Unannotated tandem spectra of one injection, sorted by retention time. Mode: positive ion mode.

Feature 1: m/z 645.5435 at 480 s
vs (> 50 %): 643.4671 | s (20–50 %): 389.2269,362.2078,345.2333,317.1684 | m (5–20 %): 642.5471,348.2191,347.2163,345.1779,153.0955

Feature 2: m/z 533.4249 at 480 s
vs (> 50 %): 531.3931,531.3762,530.4087,375.2853,318.2059,275.1295,250.1165,249.1064,235.1328,223.1325

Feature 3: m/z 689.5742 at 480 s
vs (> 50 %): 687.4852,686.4946,433.2173,361.2332,267.1262 | s (20–50 %): 431.2119,365.1772,339.1857,334.1687,307.1517

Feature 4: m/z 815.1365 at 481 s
vs (> 50 %): 813.5720,813.5511,812.5482,811.5003,612.4667,365.1292 | s (20–50 %): 812.5707,811.5648,433.2102,169.0919

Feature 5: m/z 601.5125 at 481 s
vs (> 50 %): 599.4397,345.2020 | s (20–50 %): 598.4469,534.3808,533.3873,460.6898,346.2135,267.1142,261.1387,233.1146

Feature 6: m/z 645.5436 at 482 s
vs (> 50 %): 643.4604,391.2330 | s (20–50 %): 642.4419,552.6960,545.3992,466.2970,376.2659,365.2075,289.1403,224.0959

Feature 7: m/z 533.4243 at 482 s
vs (> 50 %): 531.3766,249.1089 | s (20–50 %): 515.4005,449.2831,323.2950,250.9285,223.1288,178.0913,173.1581,159.1153

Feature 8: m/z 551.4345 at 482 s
vs (> 50 %): 549.4101,239.1281 | s (20–50 %): 548.4126,516.8461,437.3174,257.2489,222.1029,153.0807,137.1355,128.9593

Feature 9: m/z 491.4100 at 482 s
vs (> 50 %): 489.3431 | s (20–50 %): 263.1559,235.1337,218.9197,205.1072,183.0614,158.9723,151.1188,115.0566,94.0793

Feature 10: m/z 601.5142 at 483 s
vs (> 50 %): 599.4495 | s (20–50 %): 535.3853,343.1821 | m (5–20 %): 598.4474,533.3761,361.2322,346.2024,345.2023,289.1472,155.0010

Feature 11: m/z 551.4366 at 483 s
vs (> 50 %): 549.4073,313.2677,295.1537,239.1241 | s (20–50 %): 447.9398,327.2295,298.3436,138.9744,133.1044,121.0673

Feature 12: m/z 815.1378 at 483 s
vs (> 50 %): 813.5748 | s (20–50 %): 813.0298,812.5926,811.5754,811.5176,785.5121,540.9042,534.3800,501.2959,189.1270

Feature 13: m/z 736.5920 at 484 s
vs (> 50 %): 734.5425,734.5221,734.5038,733.5233,556.4681,482.3093,281.1391 | s (20–50 %): 718.5193,483.3173,401.2230

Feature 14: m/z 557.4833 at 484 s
vs (> 50 %): 555.4258,554.4118,303.1609,301.1406 | s (20–50 %): 554.9011,338.9006,317.1738,302.1051,297.1622,149.9455

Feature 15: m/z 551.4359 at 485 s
vs (> 50 %): 549.4946,549.4047,545.0333,451.1953,415.2724,313.2716,296.1555,295.1440,125.1002 | s (20–50 %): 298.3563

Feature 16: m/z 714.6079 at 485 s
vs (> 50 %): 262.2537 | s (20–50 %): 263.2554 | m (5–20 %): 534.4878,518.4975,516.4762,280.2615,250.2540,233.2261,95.0735,94.0654

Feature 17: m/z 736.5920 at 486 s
vs (> 50 %): 734.5069,733.5368,601.4559,574.4754,482.3077,335.1746,163.0715 | s (20–50 %): 732.5107,201.9672,125.0958

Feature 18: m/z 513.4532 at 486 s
vs (> 50 %): 511.3960,443.3270 | s (20–50 %): 510.3965,444.3116,360.2131,249.1117,242.8461,231.0983,217.0764,200.9793

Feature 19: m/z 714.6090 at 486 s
vs (> 50 %): 262.2537 | m (5–20 %): 516.4758,433.2247,401.2311,280.2604,263.2568,250.2539,245.2316,233.2271,119.0838

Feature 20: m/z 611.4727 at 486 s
vs (> 50 %): 609.4255,609.0876 | s (20–50 %): 609.7602,608.7545,608.4510 | m (5–20 %): 609.4822,609.2832,608.9274,365.1324,267.1591

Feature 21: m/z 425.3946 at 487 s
vs (> 50 %): 411.3631,253.1959,243.1779,187.1553,175.1087,159.1182 | s (20–50 %): 213.9993,197.1468,149.1310,135.1127

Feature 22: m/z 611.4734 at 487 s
vs (> 50 %): 609.0845,608.7545 | s (20–50 %): 609.7592,609.4261,608.4556 | m (5–20 %): 609.9204,609.6466,609.3511,345.2046,331.1566

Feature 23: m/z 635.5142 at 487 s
vs (> 50 %): 633.4415 | s (20–50 %): 211.0953 | m (5–20 %): 632.4479,377.2228,351.1648,296.3437,237.1195,226.9514,223.0915,212.0945

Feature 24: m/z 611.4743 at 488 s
vs (> 50 %): 609.4224,609.0864,608.7563 | s (20–50 %): 609.7574,608.4528,317.1692

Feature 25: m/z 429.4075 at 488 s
vs (> 50 %): 411.3595,239.1809,187.1483,175.1137,159.1163,157.1020,135.1169,109.1020,107.0855 | s (20–50 %): 171.1168

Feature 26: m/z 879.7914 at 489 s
vs (> 50 %): 451.3539 | s (20–50 %): 877.5945,452.3553 | m (5–20 %): 877.6503,875.5749,814.5757,809.6022,601.3348,525.3625,469.3627

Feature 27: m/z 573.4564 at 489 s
vs (> 50 %): 317.1723 | s (20–50 %): 318.1771 | w (≤ 5 %): 571.4559,571.3990

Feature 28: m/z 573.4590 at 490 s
vs (> 50 %): 317.1725 | s (20–50 %): 318.1755 | m (5–20 %): 315.1644 | w (≤ 5 %): 571.4425,571.3937,320.1909,319.1803

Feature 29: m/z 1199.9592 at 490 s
vs (> 50 %): 1197.8146,686.3526,579.2967,226.9501 | s (20–50 %): 1196.7224,736.5237,515.9292,443.3075,265.9586,200.9564

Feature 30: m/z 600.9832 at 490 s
vs (> 50 %): 599.4330,345.2037,317.1745 | s (20–50 %): 535.3904,371.2419,346.2075,247.0910,231.1942,174.1636,173.1539

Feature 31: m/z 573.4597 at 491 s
vs (> 50 %): 317.1716 | s (20–50 %): 318.1755 | m (5–20 %): 571.4512,319.1898,315.1570,291.1554

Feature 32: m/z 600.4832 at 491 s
vs (> 50 %): 317.1743 | s (20–50 %): 597.4101,345.2029,318.1747,185.1398,173.1538 | m (5–20 %): 598.4283,429.2892,333.1688,214.1530

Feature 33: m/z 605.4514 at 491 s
vs (> 50 %): 603.4385,602.4233,365.1277,333.1612,226.9524,225.0751,207.0625,189.0531,179.0668,161.0553

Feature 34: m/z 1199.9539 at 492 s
vs (> 50 %): 1083.7970,924.5628,669.3655,611.4189,601.4146,505.4001,494.2596,417.2959,317.1992,273.1803

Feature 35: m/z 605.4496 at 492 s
vs (> 50 %): 603.4257,602.4352,225.0755,207.0658,161.0588,133.0635 | s (20–50 %): 493.2722,433.2556,189.0550,151.0750

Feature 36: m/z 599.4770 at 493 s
vs (> 50 %): 317.1720 | m (5–20 %): 597.4227,596.9069,596.4622,596.4088,573.8989,487.3201,427.3071,319.1841,318.1769

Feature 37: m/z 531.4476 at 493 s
vs (> 50 %): 275.1624 | s (20–50 %): 276.1668,261.1431,249.1404 | m (5–20 %): 528.4454,413.3199,262.1489,233.1273,219.1048,163.1081

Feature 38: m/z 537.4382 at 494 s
vs (> 50 %): 535.3954 | s (20–50 %): 535.4869,534.3785,526.8661,310.2249,299.1630,282.2796,279.1511,270.1153,195.8776

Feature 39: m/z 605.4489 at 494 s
vs (> 50 %): 603.4151,545.3776,207.0661 | s (20–50 %): 433.2599,334.1644,321.1323,319.1496,318.1853,225.0763,189.0571

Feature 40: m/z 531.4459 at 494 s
vs (> 50 %): 275.1613 | s (20–50 %): 276.1630 | m (5–20 %): 529.3935,528.4419,261.1456,259.1257,230.8283,189.9615,172.2249,49.0338

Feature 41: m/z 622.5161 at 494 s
vs (> 50 %): 620.4503,619.4479,335.1826 | s (20–50 %): 435.2729,420.3269,243.1162,196.0752,151.0794,133.1018,126.0669

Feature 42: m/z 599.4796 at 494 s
vs (> 50 %): 596.4011,317.1729 | s (20–50 %): 597.4093,597.3912,574.3788,319.1840,318.1758,235.0988 | m (5–20 %): 596.9009,345.2048

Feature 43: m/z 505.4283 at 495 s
vs (> 50 %): 503.3584,461.3838,441.3094,319.2348,261.1093,207.0995,162.1013,151.0671,133.1041,129.9910

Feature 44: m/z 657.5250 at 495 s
vs (> 50 %): 655.4562,401.2307,377.2360 | s (20–50 %): 654.5471,403.2425,399.2155,349.1740,317.1681,293.1742,233.0786

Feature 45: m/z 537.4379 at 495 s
vs (> 50 %): 535.3962 | s (20–50 %): 282.2862,198.9930,169.1178,156.1738,129.9850 | m (5–20 %): 534.4010,419.1861,130.0770,82.0226

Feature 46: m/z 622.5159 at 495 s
vs (> 50 %): 619.4502 | s (20–50 %): 620.4493,619.5001,369.1888,336.1831,335.1826,317.1667,265.1380,168.0437,127.0362

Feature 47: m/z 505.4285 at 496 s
vs (> 50 %): 503.4480,503.3997,495.1604,491.1551,432.3571,235.1292,163.1105,162.1164,151.1942,135.0821

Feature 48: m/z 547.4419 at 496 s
vs (> 50 %): 545.3829,507.3680,485.3813,429.9539,265.1316,248.0352,149.0283,145.1048,129.0291,107.0854

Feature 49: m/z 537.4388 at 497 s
vs (> 50 %): 535.3940,497.2776 | s (20–50 %): 534.4133,465.4847,441.2059,393.2975,287.1582,158.9720,135.1121 | m (5–20 %): 242.9597

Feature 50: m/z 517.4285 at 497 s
vs (> 50 %): 233.1152 | s (20–50 %): 234.1192 | m (5–20 %): 261.1497,235.1298

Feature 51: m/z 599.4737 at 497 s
vs (> 50 %): 317.1722 | s (20–50 %): 318.1760 | m (5–20 %): 597.4174,347.2142,346.2053,345.2015,319.1793,283.2626,133.0398,81.8965

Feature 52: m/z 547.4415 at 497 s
vs (> 50 %): 545.4113 | s (20–50 %): 544.4252,367.4217,311.2905,289.1791,261.1502,249.1089,216.1418,169.1178,121.0691

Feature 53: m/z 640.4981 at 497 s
vs (> 50 %): 638.4443,637.5276,637.4651,283.2647,209.0777 | s (20–50 %): 638.9490,537.3910,411.3680,247.1746,211.0932

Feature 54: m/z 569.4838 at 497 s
vs (> 50 %): 567.4182,317.1687 | s (20–50 %): 567.9076,566.8655,431.2931,313.2030,226.9534,197.1124,161.0962 | m (5–20 %): 302.0348

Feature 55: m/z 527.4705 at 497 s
vs (> 50 %): 525.4165,457.3213,273.1544,261.0314,252.8752,244.1352,186.8933 | s (20–50 %): 479.2018,243.1302,229.9559

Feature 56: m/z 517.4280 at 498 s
vs (> 50 %): 233.1152 | s (20–50 %): 235.1290 | m (5–20 %): 515.3554,326.1647,261.1412,234.1164,231.1025,224.9238,156.8853 | w (≤ 5 %): 188.9624

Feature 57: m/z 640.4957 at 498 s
vs (> 50 %): 638.4498,637.4575,537.3841 | s (20–50 %): 637.5347,507.3680,411.3542,317.1694,283.2593,243.1457,211.0920

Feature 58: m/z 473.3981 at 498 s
vs (> 50 %): 471.3318,459.2505,363.1841,318.3684,275.1025,223.0934,216.1038,184.9006,93.1268 | s (20–50 %): 123.0817

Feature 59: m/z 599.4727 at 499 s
vs (> 50 %): 317.1703 | s (20–50 %): 597.4133,596.4555,347.2246,345.2065,319.1819,318.1726,315.1580,249.1137 | m (5–20 %): 365.1335

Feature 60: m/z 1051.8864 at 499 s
vs (> 50 %): 537.3943 | s (20–50 %): 538.3935 | m (5–20 %): 1049.6948,1048.7023,1047.7429,990.6850,539.3983,538.4503,533.4058 | w (≤ 5 %): 363.2139

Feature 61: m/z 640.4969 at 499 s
vs (> 50 %): 638.5301,638.4382,637.9482,637.4565,385.2307 | s (20–50 %): 636.9747,537.3948,452.3439,383.2177,227.1409

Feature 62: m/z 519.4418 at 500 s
vs (> 50 %): 233.1141 | s (20–50 %): 517.3812,235.1299,234.1190 | m (5–20 %): 410.2447,407.2433,349.2754,261.1446,217.0959,141.9411

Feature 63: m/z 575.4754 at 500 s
vs (> 50 %): 319.1849 | s (20–50 %): 573.4082,320.1903,317.1687 | m (5–20 %): 558.6293,505.3815,301.1805,259.1683,245.2744,189.2277

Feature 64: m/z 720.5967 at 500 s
vs (> 50 %): 717.4910 | s (20–50 %): 718.4879,716.5248,640.9514,640.4353,562.4034,392.2138,226.9483,203.0534,191.1446

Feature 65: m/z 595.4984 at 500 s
vs (> 50 %): 593.4294,457.3266,317.1734,313.2057 | s (20–50 %): 561.3587,496.8123,344.2320,315.1542,183.1983,161.1431

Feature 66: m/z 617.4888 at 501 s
vs (> 50 %): 615.4313,333.1653 | s (20–50 %): 335.1806,335.1761,334.1716,331.1479,315.1594 | m (5–20 %): 361.1994,347.2311,261.1418

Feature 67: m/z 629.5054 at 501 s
vs (> 50 %): 627.4680,345.1963,173.1530 | s (20–50 %): 626.4350,625.9352,371.2414,333.1653,303.1906,231.1953,185.1352

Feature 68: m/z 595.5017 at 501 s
vs (> 50 %): 593.4235,592.4445,591.8550,343.2206,315.1898,315.1510,313.1971,313.1334,280.0925 | s (20–50 %): 148.9897

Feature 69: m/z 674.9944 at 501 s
vs (> 50 %): 673.4800,640.9468,640.4407 | s (20–50 %): 672.4983,672.4857,641.4468 | m (5–20 %): 671.4904,417.2211,317.1678,226.9512

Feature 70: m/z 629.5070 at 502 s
vs (> 50 %): 627.4691,627.4296,429.2850,345.2014,185.1357,173.1557 | s (20–50 %): 626.4348,371.2362,214.1574,115.1130

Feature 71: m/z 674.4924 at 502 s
vs (> 50 %): 641.4476,640.9473,640.4425 | s (20–50 %): 671.5049,641.9443 | m (5–20 %): 672.5122,476.3863,417.2260,391.2487,347.2157

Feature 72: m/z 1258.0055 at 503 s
vs (> 50 %): 922.5746,799.4576,561.3411,527.4608,462.9195,436.2161,390.8611,317.1709,265.9544,226.9518

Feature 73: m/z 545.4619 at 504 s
vs (> 50 %): 261.1472 | m (5–20 %): 543.4315,263.1545,262.1490 | w (≤ 5 %): 543.3911,263.1301

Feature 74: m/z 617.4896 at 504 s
vs (> 50 %): 615.4406,614.4413,336.1986,333.1693 | s (20–50 %): 506.8404,335.1806,334.1654,331.1562,289.1875,174.9525

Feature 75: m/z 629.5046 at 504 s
vs (> 50 %): 627.4634,626.4763,626.4297,625.9235,563.4164,429.2673,373.1968,226.9507,185.1352,173.1531

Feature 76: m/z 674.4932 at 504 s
vs (> 50 %): 640.9420,640.4445 | s (20–50 %): 672.4836,671.4982,641.4441,417.2255 | m (5–20 %): 641.9490,485.3558,391.2474,226.9503

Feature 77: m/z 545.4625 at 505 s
vs (> 50 %): 261.1460 | m (5–20 %): 262.1494 | w (≤ 5 %): 146.1129,109.0640

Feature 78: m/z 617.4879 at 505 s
vs (> 50 %): 615.4396,333.1657 | s (20–50 %): 334.1711,333.2029 | m (5–20 %): 614.4437,485.3503,363.2223,361.2032,200.1789,173.8836

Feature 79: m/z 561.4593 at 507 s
vs (> 50 %): 559.4438,559.3926,275.1188,147.1193 | s (20–50 %): 543.2971,380.8650,281.2910,263.0830,169.0870,133.1065

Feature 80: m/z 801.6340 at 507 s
vs (> 50 %): 799.6050,799.5881,799.5714 | s (20–50 %): 798.5437,797.5440,741.5582,561.4044,473.3123,391.2107,226.9501

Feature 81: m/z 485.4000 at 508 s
vs (> 50 %): 201.0896 | m (5–20 %): 483.3729,323.6666,269.1359,217.1254,202.0965,199.1335,197.9678,169.1205,144.1770

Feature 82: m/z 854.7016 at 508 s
vs (> 50 %): 852.5827,851.6011,698.4805,577.3253,571.3064,531.3400,517.3112,509.4220,261.1448,226.9523

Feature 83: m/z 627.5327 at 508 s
vs (> 50 %): 345.1934 | s (20–50 %): 625.9531,625.9164,625.4715,625.4158,624.4219,561.4089,371.2433,322.9337,158.9646

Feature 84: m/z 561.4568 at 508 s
vs (> 50 %): 559.5194,559.3922,391.1988,311.8595,279.1652,275.1250,273.1405,249.1059,227.9492,123.0840

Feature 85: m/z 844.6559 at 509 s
vs (> 50 %): 842.5765,841.6803,841.5862 | s (20–50 %): 843.0812,842.6711,840.5869,808.5347,750.5036,447.2238,226.9530

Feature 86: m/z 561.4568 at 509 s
vs (> 50 %): 559.5223,559.3926,450.0623,447.3202,416.2477,279.1545,275.1304,274.1633,270.2428,249.1118

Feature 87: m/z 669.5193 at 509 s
vs (> 50 %): 667.5162 | s (20–50 %): 667.4692,666.4936,665.4771,604.4358,417.2237,362.9277,317.1744,265.9625,226.9538

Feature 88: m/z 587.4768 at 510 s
vs (> 50 %): 585.4659 | s (20–50 %): 587.4767,585.4125,318.1682,317.1681,307.1859,301.1411 | m (5–20 %): 367.2237,335.2849,302.1405

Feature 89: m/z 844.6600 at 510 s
vs (> 50 %): 844.6663,842.6086,841.5947 | s (20–50 %): 843.0737,841.7549,841.6238,841.5690,585.3558,279.1312,226.9526

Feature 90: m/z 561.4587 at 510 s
vs (> 50 %): 559.3945,559.3817,279.1524 | s (20–50 %): 380.8496,340.2081,324.0319,295.1767,277.1385,261.1579,169.1362

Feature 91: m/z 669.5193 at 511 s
vs (> 50 %): 667.4849,666.4760,415.3279,226.9505 | s (20–50 %): 667.9711,666.3521,531.4001,401.2331,389.2326,225.1131

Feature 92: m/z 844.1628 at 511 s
vs (> 50 %): 842.5803,841.6600,841.5834 | s (20–50 %): 796.5060,787.4925,469.9237,401.9464,365.1280,226.9502,137.0330

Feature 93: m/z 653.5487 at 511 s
vs (> 50 %): 401.2295 | s (20–50 %): 651.4659,371.2383 | m (5–20 %): 651.5645,650.5063,649.4406,586.4542,399.2202,397.2042,264.2391

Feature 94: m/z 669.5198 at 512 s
vs (> 50 %): 667.4656,666.4724,226.9553 | s (20–50 %): 667.1320,667.0065,666.1999,665.9517,665.4768,647.7993,647.4449

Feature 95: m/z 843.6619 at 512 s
vs (> 50 %): 841.5883 | s (20–50 %): 841.8492,841.6838,840.5797,839.6564,839.5492,469.9094,431.9124,233.1085,158.9613

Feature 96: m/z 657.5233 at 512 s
vs (> 50 %): 401.2299 | s (20–50 %): 402.2325 | m (5–20 %): 655.5210,655.4681,654.4977,654.4380,653.5037,403.2426,317.1720,173.1553

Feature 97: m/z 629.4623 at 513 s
vs (> 50 %): 627.4911,345.2018,219.0618 | s (20–50 %): 626.4262,348.1480 | m (5–20 %): 493.8006,385.2293,377.2539,317.1848,233.1190

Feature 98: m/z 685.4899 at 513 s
vs (> 50 %): 683.5594,403.2402,402.2280,401.2313 | s (20–50 %): 683.4806,429.2558,417.2268,403.2924,359.2328,343.2420

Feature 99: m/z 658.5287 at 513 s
vs (> 50 %): 401.2322 | s (20–50 %): 656.4798,655.4879,655.4771,185.1346,173.1573 | m (5–20 %): 654.9545,402.2372,317.1766,261.1487

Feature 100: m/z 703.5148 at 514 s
vs (> 50 %): 701.5002,670.4727,669.9699,669.4697 | s (20–50 %): 703.5100 | m (5–20 %): 430.9111,417.2263,365.1394,362.9248,226.9519

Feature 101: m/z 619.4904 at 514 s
vs (> 50 %): 617.4538,209.0811 | s (20–50 %): 617.5804,617.5402,616.4507,599.1509,582.4180,570.0643,333.1715,307.1855

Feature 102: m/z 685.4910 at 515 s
vs (> 50 %): 683.5007,429.2686,403.2458,402.2331,401.2299 | s (20–50 %): 682.5658,681.5587,584.3861,343.1765,158.9617

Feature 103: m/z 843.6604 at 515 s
vs (> 50 %): 841.6080 | s (20–50 %): 840.8112,840.6158,840.5530,839.6437,634.8685,608.3040,531.4054,499.3554,173.1348

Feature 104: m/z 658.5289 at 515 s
vs (> 50 %): 401.2304 | s (20–50 %): 655.4519,402.2292 | m (5–20 %): 656.7809,656.5557,656.4860,656.4435,654.9387,607.3900,173.1546

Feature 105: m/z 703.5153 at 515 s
vs (> 50 %): 701.4985,669.9673,669.4648 | s (20–50 %): 703.5133,670.4680,226.9518 | m (5–20 %): 670.9807,607.3896,417.2237,294.9384

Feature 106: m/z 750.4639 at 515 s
vs (> 50 %): 710.3852,709.3777 | s (20–50 %): 712.3811,711.3796,693.3456 | m (5–20 %): 748.5134,685.4380,669.9668,653.3214,219.0894

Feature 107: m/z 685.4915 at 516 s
vs (> 50 %): 683.4843,681.5458,401.2282 | s (20–50 %): 682.6074,431.2805,429.2611,403.2416,402.2336,399.2062,179.0744

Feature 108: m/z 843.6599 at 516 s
vs (> 50 %): 841.5934,226.9501 | s (20–50 %): 841.6576,840.6631,840.6082,839.6263,839.5509,778.6147,265.9607,186.1278

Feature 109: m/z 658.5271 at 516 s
vs (> 50 %): 401.2305 | s (20–50 %): 655.4520,495.2631,402.2349,214.1536 | m (5–20 %): 655.9466,654.9457,403.2413,173.1539,115.1135

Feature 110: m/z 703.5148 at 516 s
vs (> 50 %): 669.9658,669.4658 | s (20–50 %): 701.4934,670.4697 | m (5–20 %): 670.9731,607.3867,430.9143,365.1389,261.1529,226.9527

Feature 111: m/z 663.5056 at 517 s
vs (> 50 %): 495.2646 | s (20–50 %): 661.4795,607.3931,552.3367,551.3209,439.2006,403.2346,384.1366,383.1390,327.0758

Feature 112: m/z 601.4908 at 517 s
vs (> 50 %): 317.1731 | s (20–50 %): 318.1772 | m (5–20 %): 599.4379,344.1918,319.1792,315.1554,226.9534,204.1854 | w (≤ 5 %): 185.0929,129.9900

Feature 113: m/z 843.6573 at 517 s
vs (> 50 %): 841.5961 | s (20–50 %): 841.5585,841.1439,840.8708,840.5493,839.5943,629.4532,365.1370,265.9617,226.9513

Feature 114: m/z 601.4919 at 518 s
vs (> 50 %): 317.1725 | s (20–50 %): 318.1784 | m (5–20 %): 599.4284,347.2220,345.1988,319.1890,315.1543,227.9586,219.0610,149.0942

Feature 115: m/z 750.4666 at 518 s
vs (> 50 %): 711.3799,709.3794 | s (20–50 %): 712.3786,710.3862,685.4348 | m (5–20 %): 748.5208,695.3484,693.3438,669.9506,251.0896

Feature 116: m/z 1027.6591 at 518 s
vs (> 50 %): 365.1351 | m (5–20 %): 686.4464,685.4264,366.1393,265.9651 | w (≤ 5 %): 430.9203,363.2456,349.1944,243.0963,226.9544

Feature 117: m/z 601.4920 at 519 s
vs (> 50 %): 317.1717 | s (20–50 %): 318.1736 | m (5–20 %): 599.4727,599.4301,347.1835,319.1881,226.9511 | w (≤ 5 %): 347.2272,242.9543,235.0933

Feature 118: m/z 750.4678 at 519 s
vs (> 50 %): 711.3830,709.3809 | s (20–50 %): 710.3818,693.3521 | m (5–20 %): 748.5445,748.5302,748.5094,712.3795,695.3416,694.3470

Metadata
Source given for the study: LapTop
Acquired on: maXis
Study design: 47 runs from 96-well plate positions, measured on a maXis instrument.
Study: LapTop v2
